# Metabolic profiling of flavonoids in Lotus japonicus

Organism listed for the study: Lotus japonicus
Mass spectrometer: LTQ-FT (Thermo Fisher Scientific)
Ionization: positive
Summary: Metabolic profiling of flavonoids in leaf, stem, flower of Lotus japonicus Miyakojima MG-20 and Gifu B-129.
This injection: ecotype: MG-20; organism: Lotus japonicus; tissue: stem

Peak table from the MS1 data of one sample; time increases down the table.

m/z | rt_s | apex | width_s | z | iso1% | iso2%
420.165 | 2894 | 7.3e3 | 23 | - | - | -
294.264 | 2897 | 1.7e4 | 30 | - | - | -
517.125 | 2897 | 9.7e3 | 15 | - | - | -
402.646 | 2897 | 8.9e3 | 19 | - | - | -
578.312 | 2897 | 8.2e3 | 34 | - | - | -
309.998 | 2897 | 6.8e3 | 23 | - | - | -
824.250 | 2901 | 2.0e4 | 15 | - | - | -
769.386 | 2901 | 1.3e4 | 19 | - | - | -
1119.684 | 2901 | 1.2e4 | 220 | - | - | -
1101.627 | 2901 | 6.3e3 | 23 | - | - | -
476.167 | 2905 | 1.5e4 | 19 | - | - | -
981.506 | 2905 | 1.3e4 | 19 | - | - | -
812.421 | 2909 | 8.6e3 | 23 | - | - | -
224.735 | 2909 | 4.9e3 | 26 | - | - | -
810.952 | 2913 | 3.5e3 | 30 | - | - | -
267.236 | 2916 | 9.2e3 | 66 | - | - | -
1191.582 | 2920 | 1.9e4 | 19 | - | - | -
647.272 | 2920 | 1.3e4 | 15 | - | - | -
305.143 | 2920 | 9.7e3 | 246 | - | - | -
821.407 | 2924 | 1.5e4 | 45 | - | - | -
1177.567 | 2924 | 1.3e4 | 26 | - | - | -
272.191 | 2924 | 1.2e4 | 41 | - | - | -
541.282 | 2924 | 1.1e4 | 23 | - | - | -
367.237 | 2924 | 6.4e3 | 100 | 3 | 71 | -
561.863 | 2924 | 5.4e3 | 30 | - | - | -
224.185 | 2928 | 7.4e3 | 38 | - | - | -
203.095 | 2928 | 7.3e3 | 38 | - | - | -
609.259 | 2928 | 6.7e3 | 30 | - | - | -
973.502 | 2928 | 5.6e3 | 15 | - | - | -
551.845 | 2928 | 5.5e3 | 49 | - | - | -
405.712 | 2928 | 4.1e3 | 34 | - | - | -
377.036 | 2928 | 4.1e3 | 30 | - | - | -
405.208 | 2931 | 1.9e4 | 112 | - | - | -
610.272 | 2931 | 1.7e4 | 342 | - | - | -
559.369 | 2931 | 5.4e3 | 15 | - | - | -
559.855 | 2931 | 4.3e3 | 41 | - | - | -
294.264 | 2935 | 1.9e4 | 34 | - | - | -
559.864 | 2935 | 6.5e3 | 53 | - | - | -
224.738 | 2935 | 3.9e3 | 38 | - | - | -
833.300 | 2943 | 1.0e4 | 19 | - | - | -
